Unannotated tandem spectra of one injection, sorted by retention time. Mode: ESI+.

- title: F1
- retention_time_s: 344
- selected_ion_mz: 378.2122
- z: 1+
m/e;height
85.1001;12.7
95.1143;17.9
97.0778;36.3
99.0742;55.3
101.0354;31.6
109.1388;13.6
111.0968;24.1
113.0626;36.6
115.1032;52.4
123.1104;32.5
124.1241;6.2
125.1610;6.3
131.0711;7.2
139.1215;8.9
141.0477;28.4
142.1653;13.0
143.1049;7.4
155.1125;9.8
157.0251;63.7
159.1378;5.7
161.0621;8.0
231.0856;20.5
248.0635;22.1
265.1676;8.1
305.3212;6.1
315.1480;7.7
318.2470;20.9
319.2700;6.6
321.2758;23.9
322.1828;43.0
332.2607;9.5
342.3935;6.3
343.2050;21.2
359.3620;16.4
360.3025;100.0
361.2902;61.3

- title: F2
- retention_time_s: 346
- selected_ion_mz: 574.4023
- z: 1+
m/e;height
123.1429;3.5
153.1265;2.7
157.1972;2.8
167.0733;2.8
177.1048;3.3
179.2276;3.1
225.1408;3.8
232.2682;3.3
257.2195;3.0
267.2386;3.0
271.1592;2.6
279.2350;2.7
311.2776;4.0
319.1939;3.8
342.7228;3.1
355.3460;3.5
401.2652;2.9
413.3149;3.0
434.6613;5.4
444.1690;4.2
445.3104;3.1
487.4355;4.3
497.3292;11.2
499.3365;3.7
513.3979;2.6
514.3704;3.3
521.3196;5.8
528.4561;3.4
529.4393;5.6
538.5510;5.8
539.3394;27.5
542.4548;3.4
555.6562;11.1
556.4718;100.0
557.3568;87.1
574.4066;19.9

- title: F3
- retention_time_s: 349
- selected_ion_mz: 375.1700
m/e;height
263.0471;25.7
319.1097;97.6
375.1722;100.0

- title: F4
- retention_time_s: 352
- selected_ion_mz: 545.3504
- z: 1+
m/e;height
140.0431;11.1
168.8805;9.7
197.2221;9.2
239.2718;10.9
244.1215;8.8
245.1450;9.2
272.3073;12.7
317.2808;13.0
339.1872;10.6
357.2462;23.4
361.0484;13.6
363.3127;9.6
370.3657;8.6
393.2073;11.2
402.3216;11.4
413.3320;11.6
415.1144;36.8
424.9479;12.0
443.3817;11.5
449.1958;12.7
451.2970;10.8
455.3276;14.9
456.5350;10.8
481.4059;17.5
485.3853;22.4
487.1192;10.8
492.9725;10.5
500.5403;9.5
501.4438;31.6
509.3911;39.0
510.3691;37.3
513.5317;10.1
526.4326;30.7
527.4247;100.0
528.4005;37.0
533.1080;12.1

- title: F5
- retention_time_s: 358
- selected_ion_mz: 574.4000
m/e;height
123.0426;6.2
139.0655;4.8
165.1655;5.3
181.1816;4.7
183.2121;5.3
275.0456;5.6
295.2407;6.8
297.1967;4.7
313.2088;5.6
329.2953;4.7
341.3023;4.6
371.2160;5.8
383.1048;8.3
389.3728;6.0
401.3286;12.2
439.2735;5.2
443.2076;5.0
444.2994;7.5
451.3991;9.6
452.3335;6.0
479.3104;6.6
486.3528;5.3
497.2243;6.2
511.4688;5.2
514.4665;11.8
515.3763;12.6
516.3336;15.1
523.2445;8.8
528.2484;5.4
529.4639;4.6
538.7219;12.0
539.3532;45.7
542.3745;5.6
555.4919;19.0
556.4869;65.7
557.3297;100.0

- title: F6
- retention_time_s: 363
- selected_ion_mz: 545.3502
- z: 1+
m/e;height
119.0052;6.4
125.0306;9.8
139.0835;4.1
147.0658;3.3
157.1781;6.4
186.1472;11.5
195.2018;11.7
197.0555;2.7
205.8864;7.0
227.1822;5.7
230.9871;9.0
253.2994;14.1
262.1855;8.6
267.1776;9.2
305.3086;14.6
306.1277;9.0
326.3657;10.6
329.3626;4.2
335.2949;7.2
339.1415;12.9
350.3748;5.6
397.3461;21.8
435.3743;16.6
457.4572;4.1
484.3718;2.5
485.4124;11.9
489.3874;10.8
495.4456;14.0
497.4601;18.2
510.3339;4.3
524.3657;7.3
525.4100;10.0
526.3258;59.6
527.3301;100.0
528.4677;25.7
529.2108;9.1

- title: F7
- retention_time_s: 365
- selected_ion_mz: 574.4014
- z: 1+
m/e;height
167.1761;17.6
169.0793;5.7
177.2139;7.0
239.2426;7.2
241.0856;5.7
265.1456;6.9
283.2713;7.7
305.0477;4.9
309.1512;6.4
316.1896;6.6
331.0603;5.0
357.2014;7.2
367.2363;9.7
369.2747;8.4
383.1873;5.7
384.2104;6.8
401.3214;11.8
407.1272;6.9
414.2351;8.4
421.4571;7.0
444.2899;5.7
470.2460;8.7
487.4503;24.1
488.3358;8.4
497.1805;10.8
499.5005;8.3
500.2686;6.3
507.2463;6.0
514.3099;17.6
516.2933;10.8
523.4834;5.0
538.4969;16.6
539.3828;35.5
555.5077;14.8
556.4596;55.6
557.4481;100.0

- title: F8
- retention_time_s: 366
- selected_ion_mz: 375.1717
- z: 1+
m/e;height
263.0471;45.9
319.1097;100.0
375.1723;61.0

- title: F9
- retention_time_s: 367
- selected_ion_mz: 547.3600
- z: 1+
m/e;height
123.1605;6.9
219.1923;6.6
271.1026;6.6
303.0722;6.8
330.3525;10.3
363.4004;12.5
364.2596;6.7
373.2600;8.3
374.2117;7.7
377.1160;6.3
415.2797;9.1
416.7155;11.5
417.4513;12.3
431.3083;6.1
433.4051;12.2
435.3196;6.6
445.1257;6.3
447.3877;18.0
448.2416;6.4
452.3728;8.7
459.4292;13.0
469.2123;8.9
485.3986;10.1
487.2848;63.9
488.3022;31.0
489.4728;15.7
501.6564;8.0
503.3958;18.0
511.3399;24.3
512.3016;9.3
515.3021;22.6
528.5263;11.9
529.3704;100.0
530.3688;79.0
538.3367;18.9
538.9578;9.0

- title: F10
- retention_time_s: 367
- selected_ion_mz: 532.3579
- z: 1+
m/e;height
375.1679;1.2
403.2555;3.1
431.2852;20.8
487.2939;100.0
487.9571;3.0
515.3492;95.2
516.0247;1.9

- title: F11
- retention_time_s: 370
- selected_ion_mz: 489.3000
m/e;height
359.2518;1.2
360.3299;1.4
376.3021;1.3
377.2686;3.7
431.1906;1.0
432.2518;10.7
433.2440;34.0
471.4785;12.3
472.3584;100.0

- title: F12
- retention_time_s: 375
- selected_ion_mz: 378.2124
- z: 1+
m/e;height
83.0405;8.6
95.0798;10.6
97.0431;33.9
99.0299;62.5
101.1275;26.7
109.1503;10.8
111.0923;26.0
113.1160;35.0
115.0136;52.2
121.1285;7.0
123.0036;31.0
125.1318;9.5
135.0833;9.4
139.1089;14.0
142.0819;17.8
155.2050;12.8
157.0540;27.7
158.9989;9.0
171.1372;11.9
195.1852;11.7
221.1433;8.5
224.1035;7.8
248.2166;33.8
266.2015;6.7
287.1642;11.5
289.2570;16.0
318.1815;13.3
320.2578;8.8
327.1783;11.8
332.2672;10.2
342.3228;18.5
343.2245;20.9
350.3009;8.1
359.4335;36.6
360.2528;100.0
361.1754;90.3

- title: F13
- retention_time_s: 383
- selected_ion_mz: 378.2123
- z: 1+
m/e;height
91.1140;7.0
101.0268;15.5
109.1481;19.2
110.1090;5.3
111.1173;18.2
113.0979;39.2
115.1074;32.4
123.1384;28.3
125.1395;11.2
131.1248;11.3
137.1024;11.2
141.0738;26.2
142.1280;9.8
151.1678;8.1
153.1126;6.9
157.1264;24.2
186.9036;6.0
204.1720;6.3
231.2188;7.2
247.2632;5.8
248.1601;33.0
266.2590;5.6
287.1983;10.9
301.2553;5.3
306.2957;11.0
315.2047;6.1
316.3728;10.6
317.3628;5.8
318.3202;17.3
320.2761;6.6
326.6573;6.6
332.3059;6.9
343.3730;15.7
359.3362;46.3
360.3260;100.0
361.2849;71.0

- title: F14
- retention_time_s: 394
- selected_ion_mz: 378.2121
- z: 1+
m/e;height
95.0894;23.3
97.0717;40.4
99.0512;52.8
101.1388;25.5
111.0782;23.1
113.1323;32.3
115.0835;51.5
123.1441;38.3
125.1127;7.0
131.1174;7.9
137.1360;6.0
139.1465;12.9
141.1750;31.7
155.1910;8.6
157.1361;39.7
165.1780;5.2
171.1142;16.5
185.2120;5.1
191.1948;6.9
195.2333;6.0
221.1460;5.0
231.2042;10.1
248.1883;42.4
265.2780;6.0
289.3154;6.3
290.2420;16.1
301.2090;6.5
304.0585;5.7
311.3256;6.2
318.2439;9.4
332.3763;6.1
334.2460;5.2
343.2957;15.8
359.4000;23.6
360.3102;100.0
361.2021;58.3

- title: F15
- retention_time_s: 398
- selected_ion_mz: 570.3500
m/e;height
100.0935;1.5
104.1069;39.9
105.1102;9.7
184.0735;100.0
185.0773;25.1
186.0782;11.8
230.0073;1.6
236.8072;1.7
250.8347;1.5
269.7277;1.3
445.4397;1.6
477.7764;1.7
487.5540;1.6
509.2056;2.4
551.3328;8.1
552.3373;7.3
570.3482;19.8

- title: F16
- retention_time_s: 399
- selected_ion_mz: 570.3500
m/e;height
184.0576;21.1
185.0633;5.6
186.1158;1.0
551.3728;100.0
552.3345;43.4
553.4746;6.1

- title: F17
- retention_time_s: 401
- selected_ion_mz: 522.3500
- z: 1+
m/e;height
104.1071;3.0
184.0733;100.0
185.0770;40.1
186.0778;27.8
339.2795;1.2
504.3369;2.7
522.3525;2.1

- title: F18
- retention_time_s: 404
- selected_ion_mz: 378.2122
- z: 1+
m/e;height
99.0907;43.9
101.1365;14.0
109.1203;8.3
111.0959;16.1
113.0454;33.4
115.1157;29.7
123.1179;28.6
127.0593;5.1
129.0789;5.3
137.1458;11.3
139.1694;7.2
141.1318;29.9
142.1184;11.4
153.0831;11.8
157.1287;37.5
159.2097;10.0
171.0728;4.6
181.1473;4.7
193.0660;8.3
208.1439;6.7
230.9359;5.2
248.0871;40.0
287.2818;6.1
289.2137;7.2
291.7036;5.6
315.2864;6.5
316.3216;4.7
318.2766;18.5
334.1682;4.1
341.3593;4.1
342.3752;6.9
343.3022;18.5
360.3516;100.0
361.2839;67.2
363.2534;7.6
369.1304;4.6

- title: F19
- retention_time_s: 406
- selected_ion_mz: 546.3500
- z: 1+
m/e;height
104.1069;41.0
105.1101;10.8
106.1109;1.4
124.9996;1.8
184.0734;100.0
185.0771;31.2
186.0778;14.1
258.1115;1.3
527.3334;5.8
528.3365;5.9
546.3453;10.1

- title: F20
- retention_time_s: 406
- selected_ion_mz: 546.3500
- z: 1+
m/e;height
184.0654;24.0
185.0382;6.3
186.0706;1.7
527.4025;100.0
528.3373;32.2
529.3668;2.9

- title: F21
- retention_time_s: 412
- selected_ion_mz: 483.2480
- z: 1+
m/e;height
104.1069;34.2
105.1102;1.1
124.9997;1.1
146.9820;22.5
184.0734;85.3
185.0771;3.3
258.1100;1.9
299.2579;2.3
337.2739;12.1
359.2556;1.7
405.2408;1.3
439.2230;3.0
464.3141;10.1
465.3168;1.9
483.2488;100.0

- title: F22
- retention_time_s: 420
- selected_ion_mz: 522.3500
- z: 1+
m/e;height
184.0801;18.5
185.0609;7.9
186.0387;4.4
458.4806;1.5
461.2439;1.8
486.4417;2.3
502.3707;3.7
503.4450;17.5
504.3760;100.0
505.0309;3.1

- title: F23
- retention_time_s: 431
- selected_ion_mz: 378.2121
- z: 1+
m/e;height
97.0980;37.1
99.1114;45.0
109.1321;6.8
111.1302;26.3
113.1360;26.7
117.0936;5.0
121.1428;4.7
123.0516;24.9
124.1433;7.4
131.0575;11.0
135.1728;6.4
142.1636;8.4
157.1300;53.6
159.1182;7.8
171.2174;8.3
231.1946;5.7
247.2961;4.8
248.1966;31.8
280.3164;6.2
289.3463;6.3
290.2155;10.6
295.2177;8.5
304.2383;5.2
311.1532;7.1
315.3124;15.4
318.1302;29.2
320.3209;11.5
327.2689;6.8
332.2275;5.2
333.1401;5.9
334.2480;6.7
343.2691;15.8
359.3257;18.8
360.2996;100.0
361.2717;56.5
369.6728;6.9

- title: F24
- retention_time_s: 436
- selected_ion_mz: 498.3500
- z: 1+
m/e;height
104.1068;4.2
124.9996;1.1
184.0733;100.0
185.0771;37.2
186.0777;29.9
480.3338;3.1
498.3471;2.8

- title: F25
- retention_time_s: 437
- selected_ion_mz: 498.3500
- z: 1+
m/e;height
104.1068;1.7
124.9916;1.6
184.0780;100.0
185.0841;40.2
186.0847;18.0
439.3628;1.2
478.4098;4.9
479.4163;82.5
480.4127;83.2
481.3434;1.3
498.3563;5.6

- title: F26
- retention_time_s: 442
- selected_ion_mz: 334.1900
m/e;height
95.1021;6.8
97.0760;28.1
99.0114;20.8
101.1027;29.7
109.0742;15.2
111.1117;9.8
113.1426;25.9
115.1152;25.3
123.1032;13.1
125.0447;7.7
127.0450;7.3
131.0163;10.8
139.1580;8.0
141.1176;6.8
143.0839;6.5
149.0781;15.7
155.1267;10.7
157.1066;20.1
165.1264;8.6
167.0808;17.6
169.1389;24.0
171.0891;20.8
215.1364;23.5
257.3139;13.3
264.2632;9.3
267.2314;6.5
271.2709;10.0
274.1440;18.5
275.2029;8.1
276.2690;6.7
278.1400;8.7
290.2228;6.5
299.2552;27.0
306.3718;10.3
316.2142;84.2
317.1963;100.0

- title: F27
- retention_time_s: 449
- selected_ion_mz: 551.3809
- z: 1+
m/e;height
104.1070;1.8
146.9820;95.5
272.2968;1.1
346.3337;56.2
368.3154;6.1
492.3080;100.0
508.2518;1.1
551.3828;20.2

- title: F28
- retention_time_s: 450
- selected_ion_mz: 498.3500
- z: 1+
m/e;height
104.1069;39.4
105.1101;11.8
125.0002;1.1
184.0734;100.0
185.0771;36.2
186.0779;16.3
258.1102;1.4
313.2729;1.0
314.2761;1.9
315.2811;1.0
479.3320;5.3
480.3352;7.5
498.3458;17.2

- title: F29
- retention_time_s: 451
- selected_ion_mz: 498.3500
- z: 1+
m/e;height
184.1514;25.4
185.1034;8.1
186.1054;1.0
479.3880;100.0
480.3527;17.7

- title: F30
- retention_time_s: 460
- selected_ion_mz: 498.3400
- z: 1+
m/e;height
104.1069;44.0
105.1101;12.8
106.1105;1.8
184.0734;100.0
185.0771;36.0
186.0778;21.2
258.1104;1.4
259.1138;1.3
314.2772;1.7
315.2792;2.1
479.3318;3.7
480.3358;7.8
498.3459;23.2

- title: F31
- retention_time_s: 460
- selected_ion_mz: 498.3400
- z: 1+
m/e;height
104.1160;8.6
105.1018;3.5
184.0869;34.1
185.1040;11.2
186.0959;4.4
478.5314;4.3
479.4395;100.0
480.3967;73.6

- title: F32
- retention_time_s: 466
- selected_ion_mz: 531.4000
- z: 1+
m/e;height
104.1069;40.1
105.1101;12.8
106.1108;1.1
124.9999;2.0
184.0734;100.0
185.0771;34.9
186.0778;20.5
258.1108;1.3
347.3364;1.2
348.3412;1.6
512.3917;4.0
513.3947;9.0
531.4050;17.0

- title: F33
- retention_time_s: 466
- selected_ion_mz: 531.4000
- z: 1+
m/e;height
184.0577;28.8
185.0520;10.1
186.0442;3.1
511.4521;2.6
512.4525;100.0
513.3918;61.8

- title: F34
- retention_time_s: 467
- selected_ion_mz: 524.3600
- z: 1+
m/e;height
184.1012;24.0
185.0832;7.5
186.0487;1.3
504.8040;4.0
505.4674;100.0
506.3800;29.2

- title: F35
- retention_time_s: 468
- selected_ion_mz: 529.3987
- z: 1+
m/e;height
104.1069;36.1
105.1101;7.6
184.0734;100.0
185.0771;18.8
258.1099;2.1
346.3330;1.0
347.3358;1.9
453.3182;1.2
511.3888;3.5
512.3925;10.0
529.3984;3.3

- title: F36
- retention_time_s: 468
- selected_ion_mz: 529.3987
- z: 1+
m/e;height
184.0733;35.5
185.1006;5.0
511.5261;63.2
512.4644;100.0

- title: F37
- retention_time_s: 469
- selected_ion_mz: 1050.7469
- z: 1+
m/e;height
104.1070;57.1
125.0000;2.6
184.0736;100.0
185.0774;1.4
258.1104;3.1
339.2899;1.4
346.3340;1.4
504.3457;9.3
511.3897;9.6
522.3564;50.4
523.3591;3.7
529.3998;50.3
530.4026;2.9

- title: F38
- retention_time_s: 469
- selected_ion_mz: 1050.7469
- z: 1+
m/e;height
504.3732;14.6
511.4097;16.4
522.3554;99.4
523.3254;3.4
528.5833;6.0
529.3965;100.0
530.0322;3.1
536.3731;7.4
543.4438;7.6
625.4470;43.6
631.5051;1.9
632.5254;42.6
991.7170;2.8
1032.9459;1.6

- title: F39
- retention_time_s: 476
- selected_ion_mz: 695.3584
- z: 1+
m/e;height
237.2536;6.3
335.0472;9.9
337.2602;7.0
349.2821;11.9
351.2699;9.6
367.2729;6.7
377.3342;8.4
379.1957;6.0
423.4106;7.0
437.1693;9.5
465.4502;9.1
477.4442;6.0
479.4100;7.5
481.3886;12.8
495.2719;6.2
510.5748;7.6
523.2075;5.9
533.3804;9.8
535.3548;5.9
539.4131;9.2
549.3795;9.8
565.3986;11.4
577.4623;6.6
579.5190;8.8
607.4003;8.1
609.4293;5.9
634.6559;17.3
635.6258;16.2
637.4339;16.6
649.3401;7.0
658.9645;27.8
663.6233;12.0
676.6887;8.1
677.6255;21.2
678.5668;10.5
686.6935;100.0

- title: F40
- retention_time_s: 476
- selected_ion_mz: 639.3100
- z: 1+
m/e;height
337.0235;3.5
338.0276;3.1
339.0291;2.3
393.0862;5.3
394.0896;8.6
395.0918;7.1
470.1199;2.3
471.1236;2.6
525.1801;2.8
526.1837;16.0
527.1865;28.9
581.2462;1.9
582.2464;29.0
583.2494;100.0
639.3116;15.5

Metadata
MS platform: LTQ Velos ETD
Study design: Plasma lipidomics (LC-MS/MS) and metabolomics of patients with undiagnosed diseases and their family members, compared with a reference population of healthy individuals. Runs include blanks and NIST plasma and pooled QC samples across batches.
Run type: pooled QC
Method: LC-MS/MS lipidomics, positive mode
Data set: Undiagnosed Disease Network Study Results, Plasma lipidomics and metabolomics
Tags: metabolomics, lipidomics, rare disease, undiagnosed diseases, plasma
